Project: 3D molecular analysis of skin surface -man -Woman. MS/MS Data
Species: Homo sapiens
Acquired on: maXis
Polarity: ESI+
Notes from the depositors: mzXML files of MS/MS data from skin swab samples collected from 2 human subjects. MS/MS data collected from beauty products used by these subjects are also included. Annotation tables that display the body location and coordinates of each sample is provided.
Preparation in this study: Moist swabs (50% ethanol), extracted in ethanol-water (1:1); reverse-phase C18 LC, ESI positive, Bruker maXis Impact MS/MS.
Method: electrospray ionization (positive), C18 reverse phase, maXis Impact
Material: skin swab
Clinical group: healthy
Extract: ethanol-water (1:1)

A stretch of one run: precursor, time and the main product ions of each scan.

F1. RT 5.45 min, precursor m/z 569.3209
dominant [50-100%]:
245.0847; 569.3262
major [20-50%]:
95.0806; 112.9898; 222.0944; 280.9117; 349.2326; 365.1471; 387.2574; 414.2116; 451.2341; 461.2030; 498.3175; 567.3489

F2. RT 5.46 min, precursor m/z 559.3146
dominant [50-100%]:
135.1207; 143.1014; 236.1257; 273.1895; 309.2083; 347.8726; 424.8845; 461.2757; 507.3189; 512.7538; 537.9293; 542.3329; 557.2716; 557.3936

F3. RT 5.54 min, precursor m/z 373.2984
dominant [50-100%]:
254.2474; 373.3017
major [20-50%]:
115.1067; 205.1209; 255.2515
minor [5-20%]:
121.1021; 170.8020; 227.1173; 256.2389; 282.1102; 316.1412; 327.1494; 355.2088; 371.1385

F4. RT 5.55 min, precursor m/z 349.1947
dominant [50-100%]:
331.1937; 347.1812; 349.1960
major [20-50%]:
133.0899; 141.0917; 150.1795; 217.1331; 251.1540; 259.2008; 279.0497; 313.2072; 329.2443; 331.1575; 340.1532

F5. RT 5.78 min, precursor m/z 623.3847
dominant [50-100%]:
147.0831; 300.9237; 311.2128; 399.2670; 621.3724; 621.4094
major [20-50%]:
275.1530; 293.2087; 381.2423; 401.2181; 481.2309; 531.2049; 582.4649; 609.3099

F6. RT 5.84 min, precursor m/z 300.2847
dominant [50-100%]:
282.2802
major [20-50%]:
119.0478; 123.1191; 139.1458; 151.1520; 252.2642; 253.2626; 281.1986; 283.2846; 284.2877
minor [5-20%]:
107.0839; 211.2060; 235.1359; 282.7126

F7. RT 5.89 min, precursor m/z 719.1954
dominant [50-100%]:
337.0976
major [20-50%]:
139.0707; 149.0598; 201.1555; 277.0919; 283.1312; 379.9291; 395.2415; 405.2318; 409.1839; 653.8593; 673.3989; 716.4215; 716.4355

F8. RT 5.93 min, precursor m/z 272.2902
dominant [50-100%]:
147.1077; 157.1193; 178.9878; 222.0678; 270.3219
major [20-50%]:
111.0476; 181.0520; 211.1048; 226.2336

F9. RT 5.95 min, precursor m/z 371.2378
dominant [50-100%]:
97.0999; 171.1028; 189.1162; 202.1474; 227.1234; 369.1437; 369.2623
major [20-50%]:
190.1100; 195.0791; 197.1165; 221.1225; 246.1483; 332.1582; 356.1136

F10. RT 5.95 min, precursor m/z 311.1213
dominant [50-100%]:
311.1250
major [20-50%]:
85.9433; 135.1183; 142.9405; 193.1214; 245.1906; 251.1731; 267.1633; 277.2176; 291.1951; 295.2338; 296.1989; 309.1343; 309.1632

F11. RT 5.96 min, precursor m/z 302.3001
dominant [50-100%]:
284.2956
major [20-50%]:
113.0913; 132.1480; 171.0467; 177.0967; 214.1025; 218.0845; 254.2548; 254.2866; 255.2078; 267.2902; 286.1733; 292.9162; 302.3037

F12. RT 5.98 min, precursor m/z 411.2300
dominant [50-100%]:
411.2309
major [20-50%]:
97.9923; 179.1074; 256.1721; 355.6743
minor [5-20%]:
96.0886; 119.0825; 157.0793; 245.0503; 323.9963; 335.1465; 352.2255; 375.2875; 409.1795

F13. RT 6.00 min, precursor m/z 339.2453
dominant [50-100%]:
337.1032
major [20-50%]:
339.2502
minor [5-20%]:
161.0933; 199.0240; 210.2408; 221.1461; 283.8212; 284.1599; 314.9075; 334.1162; 337.0367; 337.2413
trace [0-5%]:
196.0420; 275.7481

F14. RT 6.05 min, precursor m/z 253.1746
dominant [50-100%]:
253.1769
major [20-50%]:
90.8759; 99.0433; 120.0880; 135.1113; 139.1176; 189.1589; 193.1130; 196.0978; 209.1111; 235.1998; 247.9972; 250.8073; 251.1277

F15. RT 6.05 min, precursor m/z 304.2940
dominant [50-100%]:
129.0116; 202.0709; 212.2282; 219.0909; 226.2304; 226.8176; 243.1007; 260.1215; 273.1564; 282.1642; 285.2851; 286.0521; 288.1936; 302.1339

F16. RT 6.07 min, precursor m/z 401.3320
dominant [50-100%]:
282.2794; 401.3339
major [20-50%]:
107.0878; 135.0557; 197.0381; 225.1120; 239.1261; 241.1216; 253.1229; 282.3509; 283.2834; 381.2953; 385.2386; 393.2333

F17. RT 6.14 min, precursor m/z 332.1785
dominant [50-100%]:
332.1826
minor [5-20%]:
99.0830; 113.9608; 130.8926; 137.1386; 188.9291; 190.8847; 221.2291; 233.1106; 275.1602; 276.1671; 313.2744; 314.6816; 329.1823

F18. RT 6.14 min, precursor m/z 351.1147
dominant [50-100%]:
153.0494; 162.9580; 211.1741; 238.1056; 239.1294; 251.1920; 254.7439; 280.1982; 312.2255; 313.2216; 331.3100; 349.0280; 349.1805; 349.2511

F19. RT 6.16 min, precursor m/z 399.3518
dominant [50-100%]:
296.2925
minor [5-20%]:
141.0940; 165.1682; 191.0771; 271.0648; 282.2800; 297.2972; 298.2936; 299.3090; 302.2133; 310.1782; 338.1116; 345.7002; 357.1433

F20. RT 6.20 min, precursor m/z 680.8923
dominant [50-100%]:
680.8957
major [20-50%]:
366.1385; 677.3965; 677.9152; 678.3830
minor [5-20%]:
181.0598; 337.1008; 338.1115; 491.2686; 561.3046; 577.3130; 613.0124; 669.3339; 678.0023

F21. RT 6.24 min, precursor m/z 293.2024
dominant [50-100%]:
213.1796; 291.1908
major [20-50%]:
139.8999; 170.0116; 206.9745; 260.1367; 276.8754
minor [5-20%]:
143.0794; 291.1262

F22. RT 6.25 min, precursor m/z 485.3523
dominant [50-100%]:
308.2868
major [20-50%]:
112.0730; 131.0835; 133.1010; 143.1056; 184.0767; 212.0419; 250.0348; 258.1214; 310.0337; 329.1747; 424.2881; 482.7463; 483.3500

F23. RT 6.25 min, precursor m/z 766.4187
dominant [50-100%]:
155.1391; 224.1747; 227.0897; 245.0651; 293.2116; 298.0987; 461.6544; 525.2846; 541.2607; 577.3347; 579.3410; 628.1331; 714.4124; 764.6227

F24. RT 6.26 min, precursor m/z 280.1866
dominant [50-100%]:
224.1322; 280.1886
major [20-50%]:
109.1032; 133.9315; 151.1174; 159.1186; 167.0894; 183.0872; 195.1009; 213.0201; 237.2275; 256.1207; 261.1925; 278.1999

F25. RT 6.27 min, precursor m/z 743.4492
dominant [50-100%]:
170.1858; 215.1810; 245.1340; 251.0874; 257.0708; 259.1140; 397.2214; 399.2488; 419.2407; 437.2514; 555.3032; 581.3414; 636.3716; 702.6998

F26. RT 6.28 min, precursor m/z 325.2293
dominant [50-100%]:
105.0687; 285.2772
major [20-50%]:
99.0809; 101.1240; 123.1123; 165.0659; 185.1318; 226.1884; 239.1292; 267.2737; 269.1512; 309.2115; 311.8912; 323.2407

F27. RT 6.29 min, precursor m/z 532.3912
dominant [50-100%]:
203.1162; 226.9523; 228.1383; 245.1436; 248.1037; 293.2022; 337.2046; 347.2043; 384.2040; 401.2194; 450.2827; 519.2592; 526.8108; 529.2943

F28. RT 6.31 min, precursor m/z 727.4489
dominant [50-100%]:
724.4111; 725.3827
major [20-50%]:
155.9263; 213.1016; 286.0652; 375.1868; 418.2553; 516.3105; 590.7372; 691.4651; 710.4456; 724.7269; 724.9619; 725.4822

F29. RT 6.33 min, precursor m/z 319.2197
dominant [50-100%]:
118.9131; 178.9903; 181.0197; 186.0810; 192.1462; 206.0742; 207.1098; 257.1447; 277.1281; 298.1615; 301.2181; 302.9059; 317.2217; 317.2926

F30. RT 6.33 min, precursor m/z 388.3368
dominant [50-100%]:
388.3411
minor [5-20%]:
119.0846; 132.1042; 217.0335; 235.1327; 243.0603; 254.2390; 266.0973; 283.2644; 288.1024; 329.2011; 349.1527; 355.1152; 370.3416

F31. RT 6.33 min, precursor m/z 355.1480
dominant [50-100%]:
355.1516
major [20-50%]:
111.0475; 147.0834; 289.1676; 295.1756; 331.2955; 350.6659; 351.2849; 353.2648
minor [5-20%]:
187.7845; 211.1509; 263.2381; 313.3060; 333.3018

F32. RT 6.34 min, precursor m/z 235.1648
dominant [50-100%]:
235.1680
major [20-50%]:
111.0769; 233.0771
minor [5-20%]:
170.0226; 179.0915; 189.1288; 218.1962; 227.8860

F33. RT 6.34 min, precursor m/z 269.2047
dominant [50-100%]:
269.2054
major [20-50%]:
109.1014; 126.0962; 158.9633; 169.1181; 182.1140; 212.1383; 217.1889; 218.1962; 232.0178; 235.2059; 267.1532; 267.1950
minor [5-20%]:
190.0826

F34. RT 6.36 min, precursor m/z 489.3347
dominant [50-100%]:
95.0846; 145.1012; 149.0963; 237.1331; 241.1065; 245.1347; 323.1947; 330.8756; 338.0353; 397.3177; 429.2363; 443.2034; 455.3829; 473.3098

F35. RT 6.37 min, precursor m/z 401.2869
dominant [50-100%]:
283.2612; 401.2876
major [20-50%]:
122.1097; 228.0605; 276.9958; 296.1136; 299.1696; 327.2254; 335.1870; 350.2713; 361.1761; 376.1907; 384.2592; 399.2322

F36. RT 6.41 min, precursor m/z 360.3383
dominant [50-100%]:
105.0361; 163.0742; 277.1778; 358.1428
major [20-50%]:
99.0216; 109.1034; 171.7894; 226.9555; 250.0923; 261.0533; 263.2317; 340.2599; 343.2292; 358.2917

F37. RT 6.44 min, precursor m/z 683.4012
dominant [50-100%]:
184.0771; 227.1352; 307.2092; 365.1373; 369.2543; 449.2527; 490.9069; 510.4617; 525.8107; 551.0112; 592.3204; 594.4149; 628.8781; 645.8719

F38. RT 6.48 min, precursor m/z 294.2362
dominant [50-100%]:
95.0904; 141.0918; 145.1276; 147.1173; 149.1356; 171.0312; 178.8147; 179.1479; 230.9278; 235.1725; 236.0982; 247.2175; 278.2260
major [20-50%]:
279.2196

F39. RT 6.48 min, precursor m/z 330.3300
dominant [50-100%]:
95.0826; 119.0853; 213.2356; 256.1245; 260.9891; 270.2597; 278.0833; 283.9220; 284.1635; 294.3078; 312.3226; 315.2044; 328.2739
major [20-50%]:
160.1223

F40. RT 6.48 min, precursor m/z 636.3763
dominant [50-100%]:
365.1350
major [20-50%]:
158.0913; 173.0963; 291.1970; 294.2191; 366.1406; 388.6609; 438.3060; 520.2218; 573.2465; 576.8644; 588.4861; 634.3545; 634.4302

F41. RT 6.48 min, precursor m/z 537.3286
dominant [50-100%]:
227.2088; 249.0391; 257.0108; 275.2065; 329.2374; 362.1256; 367.6769; 387.6923; 401.2389; 442.6796; 473.2836; 534.5923; 534.7166; 535.3231

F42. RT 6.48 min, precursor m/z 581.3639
dominant [50-100%]:
365.1358
major [20-50%]:
579.3572; 581.3619
minor [5-20%]:
193.0523; 216.9281; 228.1355; 263.0962; 264.0236; 293.6935; 327.1029; 357.2452; 409.1918; 519.3641; 559.6750

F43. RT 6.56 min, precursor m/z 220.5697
dominant [50-100%]:
93.0460; 105.0352; 160.9982; 209.0621; 211.0642; 212.0659
major [20-50%]:
96.9313; 122.0987; 147.1534; 151.0761; 163.0839; 191.0470; 210.0678; 218.1551

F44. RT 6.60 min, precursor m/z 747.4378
dominant [50-100%]:
747.4467
minor [5-20%]:
215.0411; 328.9084; 331.1828; 365.1300; 403.2728; 407.2253; 432.2180; 434.2645; 461.3008; 547.2565; 558.7847; 579.3761; 745.7822

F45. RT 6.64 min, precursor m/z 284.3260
dominant [50-100%]:
111.0794; 115.1115; 147.0043; 171.1359; 206.2065; 208.1862; 229.1927; 237.2236; 247.2496; 266.2217; 282.2485
major [20-50%]:
121.0151; 230.1247; 246.2398

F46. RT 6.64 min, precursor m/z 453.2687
dominant [50-100%]:
166.1373; 181.1624; 227.2091; 276.2683; 358.1687; 435.3290; 442.2826; 451.2448
major [20-50%]:
153.0918; 154.1328; 199.0641; 311.1795; 399.1539; 417.2841

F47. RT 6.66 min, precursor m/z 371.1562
dominant [50-100%]:
371.1616
major [20-50%]:
157.9638; 198.1744; 344.2038
minor [5-20%]:
95.0497; 159.9815; 163.0726; 179.0331; 183.1821; 185.7936; 227.1298; 239.8165; 289.2052; 368.4486

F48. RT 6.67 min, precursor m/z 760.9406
dominant [50-100%]:
760.9488
major [20-50%]:
133.1200; 214.1145; 255.2271; 277.2312; 349.2329; 376.6736; 543.3305; 547.3416; 716.2737; 748.9397; 757.9553; 758.4802; 759.3795

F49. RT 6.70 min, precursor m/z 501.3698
dominant [50-100%]:
227.1310; 245.1479; 483.3802
major [20-50%]:
111.0413; 119.0847; 220.2207; 245.1354; 313.2694; 313.2894; 326.2394; 356.1851; 371.2385; 417.2552; 499.3044

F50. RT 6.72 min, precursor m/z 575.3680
dominant [50-100%]:
573.3560; 575.3741
major [20-50%]:
126.1028; 297.2308; 357.2524; 374.3549; 397.2656; 400.2903; 415.2404; 478.1974; 508.3326; 555.2524; 559.1143; 573.3252

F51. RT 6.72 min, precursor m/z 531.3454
dominant [50-100%]:
529.3123; 531.3497
major [20-50%]:
168.1772; 343.2384; 380.1769; 387.2477; 449.7509; 451.2928
minor [5-20%]:
173.0726; 193.1185; 272.2262; 371.2456; 415.2935; 529.6442

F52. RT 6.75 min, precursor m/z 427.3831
dominant [50-100%]:
324.3268; 427.3813
minor [5-20%]:
91.0978; 106.0725; 175.8746; 218.0544; 255.7892; 261.2261; 310.3072; 311.0720; 325.3249; 326.2455; 419.2483; 422.0159

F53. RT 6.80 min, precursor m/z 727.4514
dominant [50-100%]:
727.4611
major [20-50%]:
229.1049; 601.3320; 641.3530
minor [5-20%]:
85.0931; 184.0776; 186.0922; 227.1249; 365.1332; 371.1432; 399.1968; 659.2044; 725.3743; 725.4660

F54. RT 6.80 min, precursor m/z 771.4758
dominant [50-100%]:
771.4836
major [20-50%]:
117.0713; 131.0864; 171.0600; 184.0776; 185.0862; 215.0855; 283.1850; 294.2297; 347.1755; 378.8710; 430.3012; 511.3853; 655.1328

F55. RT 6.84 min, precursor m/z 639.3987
dominant [50-100%]:
639.4075
minor [5-20%]:
127.0365; 191.1487; 201.8587; 258.2148; 279.8016; 284.1330; 287.1397; 370.2839; 539.4241; 553.2925; 561.3961; 562.4023; 590.4474

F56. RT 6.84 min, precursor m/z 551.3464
dominant [50-100%]:
465.2513; 549.3281
major [20-50%]:
95.0883; 105.0279; 107.0879; 189.0247; 191.1844; 199.0862; 215.0908; 287.1548; 299.2002; 487.5349; 517.0936; 519.3273

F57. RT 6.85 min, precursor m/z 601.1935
dominant [50-100%]:
601.2001
major [20-50%]:
598.4008
minor [5-20%]:
104.9341; 193.1655; 217.9727; 229.1947; 261.1095; 302.7741; 316.2261; 353.2496; 357.2862; 503.5646; 588.8332; 599.3749

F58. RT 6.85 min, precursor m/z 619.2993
dominant [50-100%]:
617.4202; 619.3063
major [20-50%]:
132.9132; 149.0159; 197.0912; 211.0583; 221.1223; 275.1369; 301.2694; 309.1391; 371.2497; 433.9246; 528.2508; 585.3801

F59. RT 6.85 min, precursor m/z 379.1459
dominant [50-100%]:
379.1487
minor [5-20%]:
105.0728; 121.0868; 129.0726; 202.0850; 233.7581; 253.2274; 275.1501; 337.2339; 349.1876; 361.1945; 363.3159; 377.2249; 377.2319

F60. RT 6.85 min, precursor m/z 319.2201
dominant [50-100%]:
319.2227
major [20-50%]:
128.0593; 174.9708; 271.9307
minor [5-20%]:
214.7581; 249.0514; 260.2498; 277.1776

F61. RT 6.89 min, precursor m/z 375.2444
dominant [50-100%]:
188.8091; 243.9366; 317.3535; 330.6913; 340.3266; 345.1869; 362.7024; 368.1928; 373.3398
major [20-50%]:
178.1289; 195.1267; 263.1611; 334.2442; 360.8323

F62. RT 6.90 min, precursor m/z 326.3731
dominant [50-100%]:
326.3780
minor [5-20%]:
78.0446; 137.9255; 169.1210; 183.0987; 221.9020; 227.0639; 245.1661; 256.1886; 276.8735; 285.1512; 286.8072; 287.2017; 311.2175

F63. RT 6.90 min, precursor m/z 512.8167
dominant [50-100%]:
109.1099; 123.1171; 226.9649; 360.2578; 361.2143; 374.2980; 400.3031; 459.0988; 467.3191; 476.7981; 497.3613; 501.3307; 501.8433; 509.8548

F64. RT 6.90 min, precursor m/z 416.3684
dominant [50-100%]:
416.3743
major [20-50%]:
114.0971; 132.1024; 171.0704; 227.9345; 311.2968; 358.7144
minor [5-20%]:
107.0469; 145.1014; 275.1144; 297.2898; 366.7163; 398.3542; 414.4107

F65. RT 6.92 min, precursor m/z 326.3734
dominant [50-100%]:
326.3754
minor [5-20%]:
147.9730; 239.1201; 247.2424; 252.1835; 272.6961; 285.2831; 288.1768; 291.2596; 305.6660; 307.1642; 307.1990; 317.2075; 324.2795

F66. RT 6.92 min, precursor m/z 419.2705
dominant [50-100%]:
419.2755
major [20-50%]:
417.3759
minor [5-20%]:
167.1078; 179.1075; 210.1168; 221.1402; 242.1737; 293.1820; 329.1723; 359.2945; 370.2727; 399.2319; 399.6854; 406.6952

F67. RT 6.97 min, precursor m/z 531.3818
dominant [50-100%]:
102.0710; 121.0956; 197.0019; 213.1192; 227.0604; 249.1394; 336.2150; 339.2876; 362.1409; 401.4261; 444.2133; 463.3039; 497.3180; 511.3601

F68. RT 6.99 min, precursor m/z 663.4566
dominant [50-100%]:
663.4642
trace [0-5%]:
97.0646; 121.1022; 193.1629; 210.1111; 237.1544; 305.1860; 369.6525; 441.9804; 478.2804; 500.4478; 501.2808; 585.8671; 642.3568

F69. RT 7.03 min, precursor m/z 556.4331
dominant [50-100%]:
499.3392; 539.4187; 556.4413
major [20-50%]:
209.0393; 221.1369; 301.2752; 371.2299; 466.0201; 511.2768; 541.4257; 553.9313; 553.9875; 554.3481; 554.8498

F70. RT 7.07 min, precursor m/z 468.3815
dominant [50-100%]:
451.3600
major [20-50%]:
257.2506; 468.3881
minor [5-20%]:
133.0853; 149.0914; 195.1821; 213.2270; 269.7397; 283.1768; 315.2787; 317.2290; 440.2250; 452.3636; 466.7896

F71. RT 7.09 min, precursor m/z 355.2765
dominant [50-100%]:
188.9673; 199.0661; 211.1479; 243.1161; 261.1657; 263.2348; 270.1056; 273.3076; 300.1546; 313.2909; 331.3030; 345.7447; 347.2081; 348.1544

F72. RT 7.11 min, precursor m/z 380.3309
dominant [50-100%]:
341.2242; 363.3095
major [20-50%]:
170.9865; 209.0618; 227.1261; 271.2252; 283.9113; 297.2295; 300.3440; 311.2339; 341.2513; 351.2396; 364.2987; 377.0975

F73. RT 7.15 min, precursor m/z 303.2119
dominant [50-100%]:
145.0867
major [20-50%]:
132.8648; 146.0865; 192.0988
minor [5-20%]:
89.0220; 147.0855; 201.0109; 201.1417; 301.1721; 301.2971

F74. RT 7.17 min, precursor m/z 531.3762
dominant [50-100%]:
531.3842
minor [5-20%]:
235.1383; 279.0958; 346.1772; 359.2183; 360.2677; 416.2668; 476.3616; 482.3359; 503.6889; 518.2339
trace [0-5%]:
149.0934; 509.2970; 522.8431

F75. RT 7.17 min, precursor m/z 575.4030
dominant [50-100%]:
575.4105
minor [5-20%]:
161.0955; 193.0462; 227.1769; 261.0945; 271.0841; 393.2130; 478.7626; 528.9959; 534.2366; 542.9250; 553.3208; 559.0004; 559.3627

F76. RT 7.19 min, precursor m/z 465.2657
dominant [50-100%]:
97.1056; 99.0431; 99.8689; 109.0637; 195.1425; 231.1329; 260.1659; 285.2508; 373.1960; 377.7662; 415.7472; 443.8769; 454.2821; 463.2613

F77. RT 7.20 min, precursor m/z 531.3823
dominant [50-100%]:
531.3865
minor [5-20%]:
105.0626; 124.1149; 125.0590; 127.1151; 189.1671; 213.7968; 234.1296; 265.1922; 328.1475; 402.2320; 478.3064; 478.3848; 529.3517

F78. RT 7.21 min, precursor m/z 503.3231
dominant [50-100%]:
75.9591; 197.1192; 279.2394; 283.2682; 296.8535; 335.2997; 386.2787; 415.1817; 467.3828; 467.7916; 469.3254; 470.7623; 501.3728; 503.3190

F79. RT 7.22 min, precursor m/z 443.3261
dominant [50-100%]:
98.9029; 119.0848; 120.0903; 173.1304; 187.1497; 188.1067; 255.2367; 317.2716; 348.4187; 377.2067; 382.8443; 385.3408; 434.9914; 441.1777

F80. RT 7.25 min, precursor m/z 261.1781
dominant [50-100%]:
92.9655; 122.0745; 135.1207; 145.0245; 188.0356; 233.1866; 243.9830; 247.0986; 259.1179
major [20-50%]:
135.0050; 149.1279; 259.0826

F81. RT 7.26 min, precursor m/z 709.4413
dominant [50-100%]:
707.4214; 709.4464
major [20-50%]:
107.0839; 188.1558; 233.0681; 405.3239; 676.9362
minor [5-20%]:
261.0984; 332.2164; 389.2296; 401.2988; 507.3643; 554.1514; 631.8024

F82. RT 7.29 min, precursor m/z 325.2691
dominant [50-100%]:
289.2924; 307.2657; 325.2726
major [20-50%]:
124.0526; 140.1145; 261.1525; 280.7209; 285.2748; 287.2917; 297.9274; 309.2427; 312.6928; 312.9674; 321.2860

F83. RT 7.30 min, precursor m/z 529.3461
dominant [50-100%]:
105.0645; 187.1139; 317.6680; 371.0538; 401.7565; 412.8953; 423.2318; 444.3427; 463.3289; 469.1737; 510.4298; 527.3386; 527.4272; 529.3481

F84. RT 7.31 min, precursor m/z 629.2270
dominant [50-100%]:
205.0952; 238.1452; 405.3434; 423.3100; 425.3517; 426.3252; 441.3526; 461.3478; 468.7474; 523.5814; 552.3810; 610.4133; 626.0065; 627.6759

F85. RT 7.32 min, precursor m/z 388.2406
dominant [50-100%]:
388.2448
minor [5-20%]:
107.0014; 115.0725; 148.1110; 175.1446; 176.1100; 200.8476; 270.2201; 272.1998; 275.2061; 276.1083; 386.1728; 386.2940; 386.3488

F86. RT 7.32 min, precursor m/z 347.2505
dominant [50-100%]:
347.2530
major [20-50%]:
155.1073; 283.0135; 313.9085; 327.1673; 332.2668; 345.2207
minor [5-20%]:
151.0882; 177.0012; 190.0852; 222.9730; 283.2446; 307.2232; 325.0790

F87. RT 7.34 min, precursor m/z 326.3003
dominant [50-100%]:
285.2639; 309.2806; 326.3024
major [20-50%]:
125.0964; 137.1288; 155.1490; 175.1494; 232.9548; 237.2241; 265.2529; 293.2219; 307.2602; 308.2655; 310.2054

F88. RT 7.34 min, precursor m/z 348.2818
dominant [50-100%]:
348.2842
major [20-50%]:
133.0850; 151.0903; 203.0532; 237.1566; 305.7172; 310.2545; 313.2415
minor [5-20%]:
167.1098; 239.7845; 333.2716
trace [0-5%]:
205.8650

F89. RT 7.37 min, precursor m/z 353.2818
dominant [50-100%]:
286.1763; 331.3022; 351.2849
major [20-50%]:
199.1698; 218.1724; 247.8465; 279.2756; 295.2751; 303.2762; 322.8935; 333.3087; 335.1644; 335.2774; 351.2062

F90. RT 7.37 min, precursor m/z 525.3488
dominant [50-100%]:
525.3454
major [20-50%]:
135.0927; 189.1587; 191.1788; 237.1755; 255.1439; 285.1402; 291.2185; 347.2264; 402.2156; 424.6745; 465.3062; 522.3067; 523.1804

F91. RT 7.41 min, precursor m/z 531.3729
dominant [50-100%]:
273.1967; 511.4263; 528.3212; 529.3229; 529.3497
major [20-50%]:
147.0790; 195.0990; 247.1210; 354.3027; 355.7053; 387.3523; 463.1852; 486.2660; 487.3256
